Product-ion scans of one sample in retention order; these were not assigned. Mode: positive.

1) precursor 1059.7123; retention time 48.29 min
459.425	18
493.707	13
531.624	17
539.371	12
616.712	23
628.001	13
629.022	15
690.653	18
691.452	14
697.848	16
704.649	35
705.846	14
726.856	31
736.937	14
763.997	37
764.884	39
773.009	16
811.014	22
837.142	13
837.875	16
838.745	27
899.727	19
912.759	18
919.991	37
927.893	18
940.802	18
943.834	20
948.127	14
973.720	12
974.763	25
994.999	14
999.252	21
1001.904	20
1021.963	12
1035.116	13
1042.052	100

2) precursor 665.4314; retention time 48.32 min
553.421	3
591.546	13
609.526	39
647.624	100
648.354	6

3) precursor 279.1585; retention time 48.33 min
149.089	15
205.146	100
205.806	15

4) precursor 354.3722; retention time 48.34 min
103.093	100
175.188	64
267.153	3
337.339	41

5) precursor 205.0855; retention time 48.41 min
111.132	3
125.131	13
149.154	100
163.202	85
164.116	33
177.160	5
187.222	67

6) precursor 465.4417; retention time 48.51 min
123.135	6
137.153	4
155.195	36
391.432	4
392.738	4
409.497	100
435.709	5
448.532	14

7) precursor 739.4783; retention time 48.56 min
184.188	100
185.126	14
375.347	4
476.479	6
499.546	5
540.369	4
541.603	3
555.729	6
556.957	8
609.095	3
615.848	6
626.749	4
637.808	4
640.775	3
641.801	3
663.849	4
665.679	4
676.764	7
679.793	27
680.713	36
681.729	7
683.725	15
693.725	4
694.739	11
695.810	5
699.854	5
720.818	21
721.784	42
722.659	6

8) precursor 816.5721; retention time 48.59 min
184.114	14
631.868	100
675.125	4
700.685	4
704.851	4
731.721	3
742.797	5
756.873	5
757.713	6
758.884	3
798.784	26
799.778	10

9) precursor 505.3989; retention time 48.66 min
281.289	4
407.654	4
415.818	4
449.442	16
469.667	9
473.679	6
477.690	5
486.592	4
487.663	100
488.586	10
497.104	3

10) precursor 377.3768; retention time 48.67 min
93.070	8
95.085	56
97.065	27
97.101	50
99.080	5
107.085	33
109.101	92
111.080	16
111.092	4
111.117	37
113.095	3
121.101	53
123.117	100
125.096	48
125.132	9
135.116	25
137.132	40
139.111	18
149.132	43
151.148	27
153.128	5
163.148	16
165.164	10
167.142	38
177.163	15
179.180	4
181.158	7
191.179	34
205.194	5
209.189	4
294.190	5
302.188	4
303.187	5
333.353	4
335.339	3
359.368	11

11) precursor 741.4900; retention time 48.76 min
184.238	6
285.150	8
303.355	5
351.432	4
377.403	39
378.426	41
409.736	6
429.473	5
459.426	6
475.519	31
476.555	27
488.591	42
489.673	29
500.386	17
501.575	9
528.700	4
534.678	4
549.725	9
597.852	5
598.685	12
599.707	14
600.763	40
609.929	5
642.830	14
643.831	10
680.576	8
681.777	31
682.813	33
683.726	17
684.795	6
685.722	5
697.681	6
698.847	9
722.951	38
723.800	100
724.739	14

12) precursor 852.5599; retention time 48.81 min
184.166	26
436.994	15
467.301	12
579.789	11
583.743	24
618.823	18
625.830	18
640.683	14
652.000	11
668.767	14
669.889	18
693.693	12
699.884	13
710.740	13
711.630	15
713.848	29
728.158	13
740.991	37
747.888	12
750.746	18
753.739	16
763.243	13
765.840	70
766.865	23
767.990	12
775.819	34
776.844	22
792.108	18
792.932	38
793.848	46
794.826	42
817.009	13
820.893	26
834.773	100
835.932	14
841.397	40

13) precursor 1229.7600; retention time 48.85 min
307.233	38
344.739	19
361.368	81
451.071	25
465.680	48
597.554	5
684.621	43
704.764	11
721.649	21
727.044	31
742.762	14
946.198	35
957.387	31
972.865	71
974.295	43
980.322	34
982.555	23
1013.029	16
1023.970	31
1092.434	12
1153.542	8
1170.166	42
1172.092	34
1211.176	44
1212.149	100

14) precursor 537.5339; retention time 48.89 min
95.085	8
149.044	63
150.043	19
167.055	22
183.149	16
184.072	13
213.962	7
223.062	9
238.905	6
238.912	6
281.051	43
282.050	50
299.061	100
300.061	94
325.918	9
344.975	20
345.975	16
354.348	9
359.027	13
360.028	15
415.035	20
416.037	63
419.850	22
425.144	10
478.863	25
504.110	10

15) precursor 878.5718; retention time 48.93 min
278.342	8
287.210	37
309.378	12
311.355	25
461.447	8
466.018	13
510.587	11
555.680	14
584.849	14
610.512	8
617.474	11
633.491	12
662.534	9
679.725	23
725.540	11
727.104	12
745.964	15
766.850	13
783.716	8
793.814	40
801.853	10
803.072	14
807.494	11
808.958	17
811.819	9
819.001	30
820.613	100
832.969	16
834.306	32
835.033	19
844.012	13
846.836	13
852.898	12
861.012	100
861.879	42
869.491	11

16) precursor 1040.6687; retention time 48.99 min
518.689	8
536.702	24
554.772	8
716.948	3
860.863	8
862.317	3
878.598	12
928.079	4
929.058	3
1022.916	100
1023.967	8

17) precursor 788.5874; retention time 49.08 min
184.161	26
601.835	10
602.761	15
603.789	100
730.832	16
770.895	4

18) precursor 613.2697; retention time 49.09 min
340.094	20
357.317	3
594.677	5
596.309	100

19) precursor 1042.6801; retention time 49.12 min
536.621	4
537.755	17
538.875	9
555.552	5
683.792	3
700.786	3
729.744	4
844.985	3
862.931	8
880.243	6
880.891	5
888.913	4
902.163	3
923.731	4
930.280	5
951.951	17
953.015	4
959.496	4
979.757	6
982.113	4
998.657	4
999.328	5
1006.962	4
1024.929	100
1025.875	6

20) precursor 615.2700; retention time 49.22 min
241.301	6
341.099	4
342.134	11
502.565	4
515.454	4
516.614	5
559.613	3
596.655	12
598.236	100

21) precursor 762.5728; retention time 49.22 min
184.075	22
185.114	5
575.743	9
576.729	16
577.665	100
621.804	5
704.789	16
744.650	6

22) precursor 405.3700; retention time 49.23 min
293.341	100
294.018	11

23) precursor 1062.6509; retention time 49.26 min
900.865	100
901.873	27

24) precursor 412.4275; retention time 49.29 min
111.117	8
143.986	7
171.004	9
189.015	11
212.153	7
212.980	7
273.197	8
282.310	10
285.282	7
300.325	100
301.140	54
317.113	9
324.361	21
326.338	10
338.376	32
351.359	10
352.391	40
366.379	8
382.403	27
394.404	85

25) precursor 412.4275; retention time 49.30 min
123.137	11
167.205	12
243.285	4
244.274	5
282.288	4
301.299	15
314.348	3
342.358	15
354.925	3
377.453	100
395.443	80
396.278	4

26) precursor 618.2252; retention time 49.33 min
308.375	9
430.743	5
454.781	4
455.774	7
497.795	7
501.657	9
516.606	7
525.764	5
529.524	6
533.651	8
540.733	4
542.743	7
543.526	6
545.762	6
556.714	4
557.714	8
558.633	12
559.729	6
560.677	14
561.732	11
562.664	9
564.494	4
571.675	13
572.771	10
573.777	10
574.695	5
576.876	5
581.707	11
582.800	13
585.621	5
586.800	4
588.231	5
599.711	99
600.730	100
601.528	23
602.580	5

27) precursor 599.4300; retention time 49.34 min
95.085	4
109.101	7
123.117	5
211.205	3
239.236	4
255.232	4
256.239	3
267.267	100
268.271	30
296.331	8
299.256	5
299.316	5
310.310	4
313.296	4
314.336	4
338.377	3
339.286	3
342.297	4
384.383	6
398.369	7
412.425	4
426.396	3
426.413	3
477.349	5
482.454	11
483.454	5
487.291	4
510.489	4
538.519	7
541.382	6
543.356	19
552.531	4
564.561	4
580.565	15
581.568	13
599.435	22

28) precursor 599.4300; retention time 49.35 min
255.295	5
366.667	3
370.703	5
398.675	9
412.698	4
427.689	6
436.673	3
440.713	4
454.738	7
482.746	17
483.775	7
487.658	9
496.789	7
497.812	7
510.723	5
524.636	5
525.642	5
536.728	5
538.710	5
539.773	7
540.914	4
541.708	8
542.633	14
543.593	50
552.819	5
553.736	5
562.802	6
563.822	4
564.792	5
580.796	100
581.765	94
582.745	5

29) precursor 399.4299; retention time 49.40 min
97.101	6
105.033	8
137.901	6
199.073	36
353.380	6
354.374	8
355.375	6
370.403	69
371.407	100
380.392	18
381.390	43

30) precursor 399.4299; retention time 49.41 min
231.267	4
299.351	100
300.353	5
366.229	4
368.702	5
372.296	11
382.346	5

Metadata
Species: Homo sapiens
Mass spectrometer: LTQ Orbitrap Velos
Study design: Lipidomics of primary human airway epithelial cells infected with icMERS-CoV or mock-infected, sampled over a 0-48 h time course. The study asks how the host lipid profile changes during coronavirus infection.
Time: 12 h
Treatment: icMERS-CoV infection
Material: primary human airway epithelial cells
Method: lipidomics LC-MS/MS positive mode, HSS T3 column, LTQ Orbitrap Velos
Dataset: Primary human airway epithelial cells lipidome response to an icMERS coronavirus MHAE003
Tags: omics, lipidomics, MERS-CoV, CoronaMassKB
